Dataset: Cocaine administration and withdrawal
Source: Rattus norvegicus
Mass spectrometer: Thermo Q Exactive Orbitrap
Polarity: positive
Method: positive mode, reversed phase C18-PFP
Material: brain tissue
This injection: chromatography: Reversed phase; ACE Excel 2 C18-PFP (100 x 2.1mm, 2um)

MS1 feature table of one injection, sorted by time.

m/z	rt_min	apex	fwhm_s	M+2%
660.8	2.97	6.0e4	2	-
874.2	2.97	3.8e4	7	-
113.2	2.97	2.9e4	25	-
523.7	2.97	2.6e4	4	-
608.8	2.98	1.0e5	4	-
637.0	2.98	7.2e4	4	-
680.0	2.98	5.9e4	4	-
880.6	2.98	4.8e4	3	-
624.9	2.98	4.6e4	3	-
809.2	2.98	4.4e4	5	-
352.3	2.98	3.4e4	2	-
927.8	2.98	3.2e4	2	-
728.3	2.98	3.0e4	4	-
556.7	2.98	2.6e4	4	-
216.2	2.98	7.7e4	2	-
476.3	2.98	6.9e4	3	-
279.2	2.98	6.5e4	2	-
682.2	2.98	6.4e4	5	-
801.5	2.98	6.1e4	2	-
845.6	2.98	6.0e4	4	-
631.2	2.98	5.8e4	7	-
597.8	2.98	5.3e4	5	-
210.0	2.98	5.0e4	18	-
280.2	2.98	4.3e4	3	-
569.2	2.98	3.9e4	2	-
838.4	2.98	3.4e4	6	-
545.2	2.98	3.4e4	2	-
380.2	2.98	3.3e4	7	-
644.3	2.98	3.3e4	4	-
941.6	2.98	3.2e4	3	-
841.5	2.99	7.3e4	2	-
812.4	2.99	7.1e4	3	-
636.1	2.99	6.6e4	2	-
628.7	2.99	6.3e4	4	-
711.8	2.99	5.3e4	4	-
922.9	2.99	5.3e4	2	-
627.3	2.99	5.2e4	3	-
559.5	2.99	4.9e4	4	-
802.2	2.99	4.9e4	2	-
605.7	2.99	4.8e4	8	-
744.8	2.99	4.7e4	2	-
723.6	2.99	4.1e4	4	-
797.4	2.99	4.0e4	2	-
205.2	2.99	4.0e4	3	-
607.1	2.99	4.0e4	5	-
866.1	2.99	3.8e4	2	-
725.3	2.99	3.7e4	4	-
886.9	2.99	3.4e4	5	-
873.4	2.99	3.2e4	9	-
668.3	2.99	2.9e4	5	-
572.1	2.99	2.9e4	4	-
688.4	2.99	2.8e4	3	-
193.3	2.99	2.7e4	8	-
971.5	3.00	1.1e5	2	-
673.0	3.00	7.4e4	1	-
813.4	3.00	7.2e4	6	-
633.6	3.00	6.6e4	2	-
611.4	3.00	5.9e4	4	-
681.1	3.00	4.4e4	3	-
948.0	3.00	4.4e4	4	-
726.2	3.00	4.3e4	3	-
796.3	3.00	4.1e4	4	-
487.5	3.00	4.0e4	2	-
827.7	3.00	3.9e4	6	-
649.1	3.00	3.6e4	2	-
620.2	3.00	3.4e4	5	-
554.2	3.00	2.9e4	4	-
861.3	3.00	2.8e4	5	-
914.4	3.00	2.7e4	5	-
765.3	3.00	6.8e4	7	-
711.3	3.00	6.2e4	4	-
808.7	3.00	5.8e4	6	-
347.3	3.00	4.6e4	3	-
635.6	3.00	4.2e4	7	-
675.2	3.00	3.5e4	5	-
816.2	3.00	3.4e4	2	-
685.7	3.00	2.9e4	3	-
793.2	3.01	9.3e4	2	-
346.2	3.01	6.9e4	2	-
628.0	3.01	4.3e4	3	-
833.2	3.01	3.7e4	4	-
225.2	3.01	3.7e4	2	-
630.1	3.01	3.3e4	5	-
206.2	3.01	2.9e4	8	-
733.4	3.01	2.7e4	3	-
898.1	3.02	1.1e5	3	-
772.1	3.02	6.0e4	2	-
740.0	3.02	5.6e4	3	-
713.5	3.02	5.4e4	3	-
817.6	3.02	4.7e4	4	-
693.1	3.02	4.7e4	3	-
692.3	3.02	4.4e4	3	-
608.1	3.02	3.7e4	2	-
943.4	3.02	3.6e4	5	-
808.1	3.02	3.6e4	4	-
684.8	3.02	3.5e4	2	-
647.5	3.02	3.4e4	6	-
349.2	3.02	3.0e4	2	-
273.2	3.02	3.0e4	2	-
462.3	3.02	2.8e4	3	-
